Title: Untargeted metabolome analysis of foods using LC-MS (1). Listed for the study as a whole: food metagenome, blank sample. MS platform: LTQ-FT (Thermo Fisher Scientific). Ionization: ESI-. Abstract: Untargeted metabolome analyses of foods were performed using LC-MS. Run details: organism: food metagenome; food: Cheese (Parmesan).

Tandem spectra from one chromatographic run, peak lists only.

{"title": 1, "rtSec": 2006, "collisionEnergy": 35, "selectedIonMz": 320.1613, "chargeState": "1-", "data": [[115.0486,49],[160.0851,143],[204.0609,38],[245.1459,1000],[276.0951,103]]}

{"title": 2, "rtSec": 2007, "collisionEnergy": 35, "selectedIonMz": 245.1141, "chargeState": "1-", "data": [[95.9198,80],[114.0059,46],[116.0173,21],[129.9952,45],[169.9992,33],[201.0593,20],[227.0970,1000]]}

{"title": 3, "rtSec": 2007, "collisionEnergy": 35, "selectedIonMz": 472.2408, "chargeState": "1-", "data": [[197.1519,65],[212.0938,37],[224.1178,101],[241.1971,1000],[259.2282,65],[354.1744,41],[437.3822,44],[453.5352,28],[454.2843,213],[455.3520,174]]}

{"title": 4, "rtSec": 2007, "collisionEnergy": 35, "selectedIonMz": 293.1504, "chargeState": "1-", "data": [[129.1230,47],[145.0472,498],[146.1101,77],[146.9998,134],[148.0919,25],[157.0423,556],[158.0864,88],[180.1478,22],[184.0604,28],[231.1479,1000],[232.2021,329],[249.2639,35],[275.1847,350],[276.2529,144]]}

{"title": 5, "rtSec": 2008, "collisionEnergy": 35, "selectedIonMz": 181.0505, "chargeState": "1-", "data": [[135.0079,99],[162.9669,1000]]}

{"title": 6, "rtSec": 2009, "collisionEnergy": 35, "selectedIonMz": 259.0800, "data": [[127.9898,287],[167.0818,825],[211.0488,728],[215.0782,1000],[215.9763,47],[241.1838,191]]}

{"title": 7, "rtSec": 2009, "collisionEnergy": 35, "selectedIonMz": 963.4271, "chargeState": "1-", "data": [[448.3998,35],[597.3788,449],[614.4700,20],[615.3655,107],[632.3351,22],[725.4300,72],[743.4135,151],[927.4719,80],[945.3749,1000]]}

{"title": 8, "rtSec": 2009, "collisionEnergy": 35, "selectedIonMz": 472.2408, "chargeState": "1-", "data": [[197.1008,85],[212.0632,54],[224.1073,102],[241.1539,1000],[259.2181,68],[354.1176,33],[428.3651,26],[437.2179,35],[454.2115,284],[455.2967,208]]}

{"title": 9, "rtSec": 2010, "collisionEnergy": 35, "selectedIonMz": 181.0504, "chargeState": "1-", "data": [[135.0877,106],[162.9691,1000]]}

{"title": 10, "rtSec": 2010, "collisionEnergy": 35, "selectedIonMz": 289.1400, "data": [[149.0466,25],[188.1223,58],[215.0812,31],[227.0886,40],[245.1349,1000]]}

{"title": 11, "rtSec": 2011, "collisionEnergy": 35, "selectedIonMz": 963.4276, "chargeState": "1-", "data": [[448.4251,41],[597.3806,445],[614.6903,25],[615.4918,94],[632.3760,25],[725.3810,72],[743.2774,158],[927.3899,67],[945.4216,1000]]}

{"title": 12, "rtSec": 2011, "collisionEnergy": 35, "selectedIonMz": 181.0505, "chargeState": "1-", "data": [[135.0790,92],[163.0058,1000]]}

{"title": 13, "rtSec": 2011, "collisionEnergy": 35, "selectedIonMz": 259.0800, "data": [[128.0004,235],[167.0444,892],[211.0391,780],[215.0706,1000],[216.1413,68],[241.1564,152]]}

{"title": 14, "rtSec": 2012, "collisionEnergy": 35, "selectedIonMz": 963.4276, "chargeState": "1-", "data": [[347.1758,22],[448.3450,36],[597.3566,460],[598.3986,182],[614.3826,24],[615.3726,134],[616.4761,33],[632.4330,31],[725.4052,105],[726.4246,37],[743.4385,172],[744.4999,71],[814.4200,21],[927.3293,71],[928.4725,42],[945.4046,1000],[946.3989,531]]}

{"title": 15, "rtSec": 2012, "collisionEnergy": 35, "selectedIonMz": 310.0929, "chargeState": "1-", "data": [[119.0131,151],[127.9520,272],[162.9679,1000],[181.0139,481],[266.1952,96],[292.1127,524]]}

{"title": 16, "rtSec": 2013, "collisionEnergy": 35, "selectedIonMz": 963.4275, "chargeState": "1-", "data": [[448.3982,33],[597.3896,497],[615.4571,104],[632.4825,31],[725.4598,84],[743.3857,162],[927.4251,94],[945.3964,1000]]}

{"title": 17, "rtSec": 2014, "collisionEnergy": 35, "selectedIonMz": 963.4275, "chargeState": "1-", "data": [[347.3100,22],[448.2870,30],[597.3741,491],[598.4319,157],[615.4089,128],[616.4745,37],[632.4767,27],[725.3866,103],[726.4334,40],[743.4120,187],[744.4704,69],[814.4522,26],[927.2986,74],[928.4426,38],[945.4182,1000],[946.4016,456]]}

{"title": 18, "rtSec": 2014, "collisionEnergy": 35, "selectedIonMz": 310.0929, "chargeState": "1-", "data": [[119.0308,175],[127.9556,317],[163.0450,1000],[180.9698,514],[266.1458,78],[292.1225,581]]}

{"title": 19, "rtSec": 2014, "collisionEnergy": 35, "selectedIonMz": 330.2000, "data": [[126.0557,38],[127.9704,51],[130.0545,786],[137.9490,24],[148.0191,695],[155.0765,23],[181.0372,606],[199.1113,662],[214.1067,81],[215.0122,21],[220.1002,43],[238.2171,102],[241.1114,73],[258.2149,107],[268.1244,27],[282.1246,182],[286.1602,1000],[312.2825,33]]}

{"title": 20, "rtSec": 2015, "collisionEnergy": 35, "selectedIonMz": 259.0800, "data": [[127.9282,178],[167.0237,942],[211.0622,863],[215.0818,1000],[216.0616,57],[241.1236,144]]}

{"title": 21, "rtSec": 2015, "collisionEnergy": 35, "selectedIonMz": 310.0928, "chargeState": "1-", "data": [[118.9664,151],[127.9717,283],[162.9554,1000],[181.0376,466],[266.1247,97],[292.0913,524]]}

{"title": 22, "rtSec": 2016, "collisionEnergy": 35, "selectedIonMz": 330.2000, "data": [[125.9582,52],[127.9270,42],[129.9892,941],[137.0041,28],[147.9671,647],[155.1264,30],[181.0549,555],[199.0645,915],[214.2243,124],[215.1603,54],[220.1315,46],[238.1328,75],[241.0781,89],[258.2317,162],[269.2634,25],[282.1155,182],[286.1551,1000],[312.3016,36]]}

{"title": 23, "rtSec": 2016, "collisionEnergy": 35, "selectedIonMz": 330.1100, "data": [[126.0878,49],[127.9944,30],[130.0109,1000],[138.0182,21],[148.0716,574],[155.0995,48],[181.1256,535],[199.0982,827],[214.2449,118],[215.1316,22],[220.1056,46],[223.1817,22],[238.1541,84],[241.0716,70],[258.2119,153],[268.2665,29],[269.1700,24],[282.2143,145],[286.1868,989],[312.2500,32]]}

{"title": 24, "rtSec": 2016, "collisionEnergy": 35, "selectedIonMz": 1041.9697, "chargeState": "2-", "data": [[809.9906,39],[832.2849,112],[865.8665,28],[874.7417,803],[887.9618,97],[896.7368,1000],[897.6118,25],[909.7651,95],[922.6704,47],[946.9355,52],[955.5204,25],[968.8018,298],[977.8418,238],[998.1860,43],[1011.2144,367],[1020.2106,438],[1023.9032,20],[1024.8427,20],[1458.6251,22],[1502.6345,41],[1646.6375,36],[1664.8386,28],[1749.7748,25],[1793.8459,125],[1794.7948,64],[1972.9952,297]]}

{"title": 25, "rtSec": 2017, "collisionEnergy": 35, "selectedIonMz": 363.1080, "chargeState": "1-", "data": [[163.1149,23],[181.1010,1000],[318.2472,23],[319.1130,38],[345.3221,26]]}

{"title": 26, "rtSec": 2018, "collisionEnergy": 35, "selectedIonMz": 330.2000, "data": [[125.9774,80],[127.9928,29],[130.0797,1000],[147.9177,408],[155.1286,31],[181.0337,429],[199.0609,914],[214.2675,113],[219.9725,30],[223.0995,53],[238.1191,45],[241.2197,80],[258.1497,157],[282.1894,116],[286.2672,763],[312.2434,24]]}

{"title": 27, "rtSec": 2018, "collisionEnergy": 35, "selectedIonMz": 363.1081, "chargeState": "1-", "data": [[163.0518,41],[181.0309,1000],[318.1837,44],[319.1791,46]]}

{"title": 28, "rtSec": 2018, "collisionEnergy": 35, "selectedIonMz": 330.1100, "data": [[126.0606,52],[128.0403,22],[130.0005,1000],[145.0968,22],[147.9695,413],[155.1505,44],[181.0322,426],[199.0684,880],[214.2381,98],[215.1191,37],[220.2096,26],[223.2075,30],[238.0734,76],[241.1125,80],[242.1899,32],[258.2159,145],[269.1548,20],[282.2082,85],[286.1906,820],[312.2061,36]]}

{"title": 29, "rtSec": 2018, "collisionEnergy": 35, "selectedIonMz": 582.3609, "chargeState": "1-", "data": [[206.1187,46],[224.2317,81],[226.1822,30],[241.0881,33],[260.1620,30],[277.1445,24],[293.1846,70],[305.3044,307],[311.2418,59],[320.2202,23],[323.3181,1000],[326.3099,40],[337.3608,22],[340.3099,37],[355.3288,410],[368.3522,98],[377.2206,27],[399.4799,188],[401.1870,377],[407.3739,88],[408.3970,136],[417.1323,137],[423.4153,314],[434.5298,26],[451.3218,850],[521.3547,47],[538.3842,28],[565.4153,216]]}

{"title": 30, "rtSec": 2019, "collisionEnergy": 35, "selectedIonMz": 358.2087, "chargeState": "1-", "data": [[131.0601,178],[136.0207,22],[156.0850,34],[173.1133,482],[180.1661,70],[184.0855,23],[209.2607,21],[210.1763,48],[223.1251,103],[224.0104,20],[227.1739,45],[229.2476,29],[241.2164,90],[286.1824,24],[296.1847,21],[298.3169,271],[314.3455,61],[316.2567,1000],[339.3453,37],[340.2569,671],[341.3286,228]]}

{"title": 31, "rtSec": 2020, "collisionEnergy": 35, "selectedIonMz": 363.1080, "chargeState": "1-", "data": [[163.0287,40],[180.9769,1000],[318.2397,27],[319.1100,24]]}

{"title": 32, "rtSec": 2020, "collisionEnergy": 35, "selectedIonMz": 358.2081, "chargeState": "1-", "data": [[116.0504,23],[130.9793,183],[156.0650,35],[173.0511,478],[180.0733,81],[184.1228,29],[210.0704,26],[223.0525,108],[224.1077,30],[227.0690,44],[241.2014,120],[286.2775,25],[298.2730,274],[314.3631,55],[316.2531,1000],[340.2445,941],[341.2776,212]]}

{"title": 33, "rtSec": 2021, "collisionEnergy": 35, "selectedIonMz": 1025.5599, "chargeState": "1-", "data": [[354.3719,31],[372.2878,92],[412.3482,29],[483.3987,47],[558.4352,63],[669.4932,33],[671.4407,38],[766.5546,1000],[782.5616,29],[896.4916,36],[1008.6650,45]]}

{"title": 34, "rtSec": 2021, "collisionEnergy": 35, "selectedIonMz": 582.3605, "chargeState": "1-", "data": [[195.1555,25],[206.2354,28],[224.1313,107],[226.1814,73],[241.1763,34],[259.1440,21],[293.1177,98],[305.2639,236],[323.2455,1000],[355.3697,381],[368.4391,74],[383.2357,30],[399.3196,162],[400.4512,180],[401.2117,417],[408.3840,133],[417.1630,125],[423.3929,298],[434.4453,22],[451.4261,815],[521.4764,23],[565.4108,99]]}

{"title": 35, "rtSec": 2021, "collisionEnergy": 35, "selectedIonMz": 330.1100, "data": [[126.0354,52],[129.9927,966],[148.0414,382],[155.1555,38],[181.0130,452],[199.0486,1000],[214.1100,147],[215.0678,24],[220.1450,23],[238.2533,60],[240.9933,61],[242.2550,48],[258.2249,147],[268.2945,43],[269.2739,33],[282.0797,99],[286.2061,541],[299.2659,29]]}

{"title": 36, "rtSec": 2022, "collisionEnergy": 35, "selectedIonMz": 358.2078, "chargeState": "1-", "data": [[116.0218,36],[131.0078,141],[173.1071,369],[180.1039,114],[184.1315,31],[223.0858,96],[224.1081,35],[226.9990,24],[229.2084,22],[241.2001,105],[296.2431,21],[298.2356,211],[314.3359,22],[316.2353,764],[340.2599,1000],[341.2653,143]]}

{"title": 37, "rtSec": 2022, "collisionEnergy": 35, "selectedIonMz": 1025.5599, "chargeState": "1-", "data": [[299.2675,21],[353.2908,24],[354.3423,56],[370.4173,32],[372.3085,127],[483.4501,47],[558.4312,54],[669.5709,24],[722.5826,22],[766.4819,1000],[894.5455,23],[896.6499,65],[1007.6096,52],[1008.6084,32]]}

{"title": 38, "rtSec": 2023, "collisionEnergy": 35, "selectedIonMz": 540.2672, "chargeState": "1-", "data": [[240.1600,22],[358.2772,1000],[509.4368,34]]}

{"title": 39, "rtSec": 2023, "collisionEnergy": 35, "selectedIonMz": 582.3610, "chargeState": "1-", "data": [[206.1077,26],[224.1128,80],[226.2636,48],[293.0521,120],[305.2358,259],[311.2592,67],[323.2750,1000],[324.3771,35],[326.3185,28],[355.4152,310],[383.2350,21],[399.3897,133],[401.2827,563],[407.4666,42],[408.4670,112],[417.1705,140],[423.4123,246],[434.2458,24],[451.3860,680],[452.2269,20],[538.4193,20],[563.8002,47],[564.7087,26],[565.3945,90]]}

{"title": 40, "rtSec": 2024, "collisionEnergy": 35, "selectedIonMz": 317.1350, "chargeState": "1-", "data": [[128.0006,573],[146.1001,34],[188.0868,332],[200.0765,216],[209.1986,31],[227.0709,325],[255.1546,34],[273.1091,43],[299.2132,1000]]}

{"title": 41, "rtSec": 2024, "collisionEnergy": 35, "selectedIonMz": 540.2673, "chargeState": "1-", "data": [[358.2691,1000],[509.3263,27]]}

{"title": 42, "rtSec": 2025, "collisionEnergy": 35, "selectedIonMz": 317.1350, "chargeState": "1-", "data": [[128.0355,546],[146.0519,22],[188.1615,341],[200.0348,223],[209.0606,40],[227.1321,319],[255.0870,23],[273.1482,57],[299.1494,1000]]}

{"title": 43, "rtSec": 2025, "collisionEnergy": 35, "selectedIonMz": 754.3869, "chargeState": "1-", "data": [[639.5905,26],[719.4550,914],[736.4128,1000]]}

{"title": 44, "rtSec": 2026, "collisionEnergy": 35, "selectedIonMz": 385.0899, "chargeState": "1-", "data": [[135.0696,26],[163.0835,113],[180.9993,1000],[202.9960,170],[309.0544,23],[311.1175,27],[326.0347,54],[335.0474,39],[341.1443,31],[355.1740,88],[367.2606,34]]}

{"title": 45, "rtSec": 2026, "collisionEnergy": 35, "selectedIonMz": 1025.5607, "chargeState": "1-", "data": [[353.2172,25],[354.3059,45],[372.3647,92],[412.3033,23],[483.2876,40],[558.3425,24],[671.4960,44],[766.4771,1000],[808.5853,26],[879.7854,21],[894.7246,36],[896.6099,61],[1008.4966,43]]}

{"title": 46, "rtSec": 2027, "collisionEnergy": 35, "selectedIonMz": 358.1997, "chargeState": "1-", "data": [[116.0294,33],[131.0630,76],[173.0677,199],[180.0978,130],[223.0697,122],[224.1025,42],[229.1660,20],[241.1568,96],[286.2013,20],[298.3329,150],[316.2522,409],[340.2596,1000],[341.2150,77]]}

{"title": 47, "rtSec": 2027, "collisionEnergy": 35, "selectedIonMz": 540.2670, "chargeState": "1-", "data": [[358.2468,1000]]}

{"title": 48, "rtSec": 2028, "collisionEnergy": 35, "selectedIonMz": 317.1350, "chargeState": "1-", "data": [[128.0029,536],[146.0357,49],[188.0579,400],[200.0379,242],[209.0992,34],[227.1451,275],[273.1650,66],[299.1349,1000]]}

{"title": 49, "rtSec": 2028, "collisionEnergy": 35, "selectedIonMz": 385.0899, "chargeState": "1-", "data": [[135.0811,29],[163.0317,145],[181.0288,1000],[203.0993,189],[309.1365,31],[311.0792,26],[326.0968,40],[335.0550,49],[341.2701,21],[355.3078,84],[367.2369,29],[370.0684,22]]}

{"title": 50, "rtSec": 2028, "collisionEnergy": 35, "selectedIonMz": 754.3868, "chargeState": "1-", "data": [[639.5784,49],[719.5075,1000],[736.4732,948],[737.4388,24]]}

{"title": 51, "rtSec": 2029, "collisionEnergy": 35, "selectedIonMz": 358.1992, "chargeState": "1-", "data": [[116.0307,21],[131.1056,49],[173.0622,124],[180.1004,105],[223.1218,106],[224.1025,35],[227.1866,23],[241.0707,96],[298.2513,74],[316.3063,290],[340.2186,1000],[341.3116,108]]}
